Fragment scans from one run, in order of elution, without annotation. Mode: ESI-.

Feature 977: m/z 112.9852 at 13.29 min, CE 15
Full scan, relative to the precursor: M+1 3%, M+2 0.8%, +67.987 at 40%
[51.981,451]
[54.945,312]
[56.054,246]
[63.953,246]
[65.016,279]
[70.002,279]
[77.113,295]
[87.086,524]
[92.035,394]
[92.912,574]
[95.935,541]
[100.903,1000]
[106.077,541]
[108.958,394]

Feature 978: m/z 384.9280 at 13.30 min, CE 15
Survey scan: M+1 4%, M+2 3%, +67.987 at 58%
[112.986,1000]
[176.795,200]
[180.973,207]
[188.124,307]
[230.160,354]
[234.034,115]
[250.154,146]
[251.979,131]
[291.107,169]
[298.192,169]
[316.062,207]
[339.200,123]
[367.258,215]

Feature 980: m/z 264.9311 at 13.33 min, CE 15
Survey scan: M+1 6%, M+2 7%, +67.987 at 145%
[96.962,469]
[112.984,500]
[138.019,781]
[165.974,500]
[175.060,469]
[239.108,1000]

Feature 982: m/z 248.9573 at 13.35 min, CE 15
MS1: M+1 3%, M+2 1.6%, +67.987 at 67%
[56.915,488]
[90.068,612]
[139.090,513]
[143.943,625]
[145.811,500]
[149.090,1000]
[165.175,812]
[173.184,575]
[200.881,900]
[212.801,788]
[227.817,737]
[236.120,525]
[238.942,538]
[243.030,475]

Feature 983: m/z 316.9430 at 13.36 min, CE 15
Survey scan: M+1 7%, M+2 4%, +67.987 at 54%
[80.965,130]
[112.986,1000]
[116.928,329]
[123.032,130]
[193.993,174]
[216.034,205]
[221.053,118]
[232.057,198]

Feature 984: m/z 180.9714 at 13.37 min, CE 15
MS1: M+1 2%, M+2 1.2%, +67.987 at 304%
[92.921,645]
[119.047,484]
[142.038,548]
[150.034,1000]

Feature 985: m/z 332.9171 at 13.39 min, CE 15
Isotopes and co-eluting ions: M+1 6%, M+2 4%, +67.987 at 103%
[95.951,611]
[98.049,685]
[98.075,1000]
[107.953,481]
[113.990,593]
[129.879,407]
[139.937,611]
[146.070,407]
[150.018,444]
[218.982,519]
[230.042,481]
[236.080,389]
[265.041,648]
[303.173,426]

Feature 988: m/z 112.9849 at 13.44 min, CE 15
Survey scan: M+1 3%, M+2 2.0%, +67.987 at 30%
[110.840,1000]

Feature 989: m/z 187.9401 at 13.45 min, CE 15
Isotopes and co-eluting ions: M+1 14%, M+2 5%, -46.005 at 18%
[87.011,1000]
[97.935,529]
[97.949,490]
[99.956,676]
[102.947,735]
[112.013,500]
[159.894,441]

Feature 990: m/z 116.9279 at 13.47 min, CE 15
[52.206,313]
[99.924,1000]
[100.926,297]
[116.929,578]

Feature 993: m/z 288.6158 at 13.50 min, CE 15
[96.959,512]
[100.927,688]
[114.991,463]
[124.007,659]
[127.957,732]
[132.898,585]
[169.879,951]
[179.032,634]
[180.869,1000]
[200.851,708]
[207.858,537]
[230.827,463]
[232.929,610]
[251.870,585]

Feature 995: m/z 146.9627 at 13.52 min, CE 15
[66.610,432]
[106.005,406]
[118.048,1000]

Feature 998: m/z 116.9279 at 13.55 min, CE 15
[99.926,1000]
[100.082,48]
[100.925,382]
[101.925,150]
[116.928,623]

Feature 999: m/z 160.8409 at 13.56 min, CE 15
[133.404,683]
[143.866,290]
[160.841,1000]

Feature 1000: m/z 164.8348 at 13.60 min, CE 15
[120.403,1000]

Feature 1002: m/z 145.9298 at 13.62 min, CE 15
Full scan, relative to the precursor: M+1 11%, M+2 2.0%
[57.410,389]
[59.598,370]
[67.581,352]
[73.506,278]
[75.214,315]
[79.779,389]
[89.825,352]
[97.790,1000]
[112.072,278]
[125.521,445]
[129.033,482]
[132.302,648]
[138.410,389]

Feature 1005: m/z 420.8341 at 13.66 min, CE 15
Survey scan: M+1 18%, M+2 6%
[102.948,793]
[130.889,424]
[146.937,547]
[151.923,632]
[157.093,234]
[174.877,631]
[195.915,302]
[206.849,1000]
[218.865,552]
[222.842,765]
[239.896,289]
[250.835,285]
[257.210,251]
[262.853,341]

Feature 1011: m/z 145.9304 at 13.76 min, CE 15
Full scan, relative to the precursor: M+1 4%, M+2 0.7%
[51.686,905]
[61.991,453]
[75.162,1000]
[77.164,396]
[88.228,377]
[95.717,509]
[97.682,434]
[103.668,358]
[114.115,509]
[119.822,509]
[130.801,283]

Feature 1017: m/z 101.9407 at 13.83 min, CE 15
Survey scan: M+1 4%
[91.247,1000]

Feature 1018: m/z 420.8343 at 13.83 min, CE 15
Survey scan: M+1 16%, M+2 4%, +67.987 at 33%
[102.950,430]
[128.874,378]
[130.890,361]
[146.937,900]
[149.906,369]
[149.911,548]
[151.923,572]
[174.878,594]
[190.924,433]
[204.856,378]
[206.849,1000]
[218.869,539]
[220.847,472]
[239.902,505]

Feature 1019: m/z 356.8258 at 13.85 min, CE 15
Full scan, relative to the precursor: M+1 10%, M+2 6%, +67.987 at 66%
[124.851,107]
[132.904,128]
[148.900,450]
[150.914,192]
[166.911,232]
[204.834,261]
[205.839,109]
[206.849,1000]
[207.850,104]
[221.835,163]
[222.839,226]
[227.889,173]
[250.839,163]
[251.838,141]

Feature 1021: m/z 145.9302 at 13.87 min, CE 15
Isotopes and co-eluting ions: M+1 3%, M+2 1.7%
[52.616,182]
[55.068,455]
[66.413,159]
[71.426,205]
[71.463,625]
[78.142,307]
[84.172,1000]
[107.881,307]

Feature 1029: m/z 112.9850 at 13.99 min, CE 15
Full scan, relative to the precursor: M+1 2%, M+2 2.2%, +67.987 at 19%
[99.926,1000]

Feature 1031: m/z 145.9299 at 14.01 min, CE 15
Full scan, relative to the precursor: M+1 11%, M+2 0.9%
[82.935,652]
[106.472,826]
[107.062,1000]

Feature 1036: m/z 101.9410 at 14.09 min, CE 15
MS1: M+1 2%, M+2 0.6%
[65.763,1000]
[72.799,246]
[72.978,338]

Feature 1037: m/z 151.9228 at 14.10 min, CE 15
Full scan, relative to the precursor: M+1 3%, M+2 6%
[66.169,1000]

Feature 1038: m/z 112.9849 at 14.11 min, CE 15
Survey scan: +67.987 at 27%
[99.924,1000]

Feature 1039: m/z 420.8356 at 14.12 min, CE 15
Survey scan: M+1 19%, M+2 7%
[102.949,653]
[118.942,493]
[130.889,254]
[151.923,1000]
[158.939,225]
[173.033,254]
[174.879,239]
[206.848,638]
[218.863,540]
[218.871,241]
[222.843,399]
[239.900,355]
[250.842,493]
[261.883,254]

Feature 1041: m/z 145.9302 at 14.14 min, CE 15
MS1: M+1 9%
[72.111,679]
[95.512,1000]
[134.210,679]
[142.471,821]

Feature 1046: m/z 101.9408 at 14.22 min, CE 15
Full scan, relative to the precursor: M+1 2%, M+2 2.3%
[54.221,1000]
[55.984,455]
[65.259,194]
[89.399,312]

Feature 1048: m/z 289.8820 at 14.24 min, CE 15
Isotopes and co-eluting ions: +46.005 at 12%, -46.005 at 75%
[103.919,522]
[120.955,1000]
[132.929,609]
[147.894,522]
[153.971,478]
[154.949,522]
[171.863,435]
[207.017,804]
[209.864,521]
[225.863,478]
[227.844,913]
[227.882,696]
[245.859,457]
[247.825,783]

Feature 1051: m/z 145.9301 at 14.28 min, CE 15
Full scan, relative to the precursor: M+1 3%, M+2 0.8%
[78.287,245]
[103.219,658]
[112.855,1000]
[137.933,424]

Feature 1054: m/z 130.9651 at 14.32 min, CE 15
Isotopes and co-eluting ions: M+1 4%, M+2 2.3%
[50.675,1000]

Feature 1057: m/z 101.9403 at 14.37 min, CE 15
[50.831,359]
[79.470,1000]

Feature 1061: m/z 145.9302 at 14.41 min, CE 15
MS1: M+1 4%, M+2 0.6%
[65.029,588]
[69.405,1000]
[73.078,470]
[124.213,441]

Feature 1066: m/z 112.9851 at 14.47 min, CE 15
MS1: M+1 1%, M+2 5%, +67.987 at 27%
[84.012,1000]

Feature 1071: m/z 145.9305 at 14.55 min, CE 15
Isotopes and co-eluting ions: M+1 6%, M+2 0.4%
[82.947,439]
[94.993,1000]
[104.132,271]
[132.030,508]

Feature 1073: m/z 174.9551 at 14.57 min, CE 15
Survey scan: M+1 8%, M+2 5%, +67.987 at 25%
[86.977,1000]

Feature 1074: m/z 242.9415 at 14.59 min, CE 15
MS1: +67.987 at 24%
[118.968,172]
[122.969,276]
[146.959,526]
[150.895,310]
[169.906,121]
[205.823,172]
[208.867,1000]
[226.870,181]

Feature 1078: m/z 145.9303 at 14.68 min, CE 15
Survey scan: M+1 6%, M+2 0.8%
[64.324,536]
[70.828,1000]
[71.470,750]
[86.536,714]
[100.551,607]

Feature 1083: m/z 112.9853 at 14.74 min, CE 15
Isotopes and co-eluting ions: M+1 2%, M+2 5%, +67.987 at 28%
[68.053,463]
[68.186,1000]
[89.842,927]
[99.924,463]

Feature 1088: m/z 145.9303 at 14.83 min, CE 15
[133.641,1000]
[133.783,815]

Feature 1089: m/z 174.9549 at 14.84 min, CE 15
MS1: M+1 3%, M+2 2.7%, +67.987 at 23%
[102.971,1000]
[147.902,642]
[148.134,646]

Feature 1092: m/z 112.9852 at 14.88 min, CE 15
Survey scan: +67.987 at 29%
[57.477,766]
[62.408,906]
[72.349,281]
[81.915,1000]
[90.423,281]
[97.932,297]

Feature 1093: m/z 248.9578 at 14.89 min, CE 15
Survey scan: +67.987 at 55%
[136.923,1000]
[165.900,885]
[234.862,692]

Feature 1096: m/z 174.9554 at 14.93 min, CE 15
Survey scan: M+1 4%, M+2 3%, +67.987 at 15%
[80.974,583]
[83.091,456]
[102.970,190]
[127.108,1000]

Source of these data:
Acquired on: Waters SYNAPT G2-S
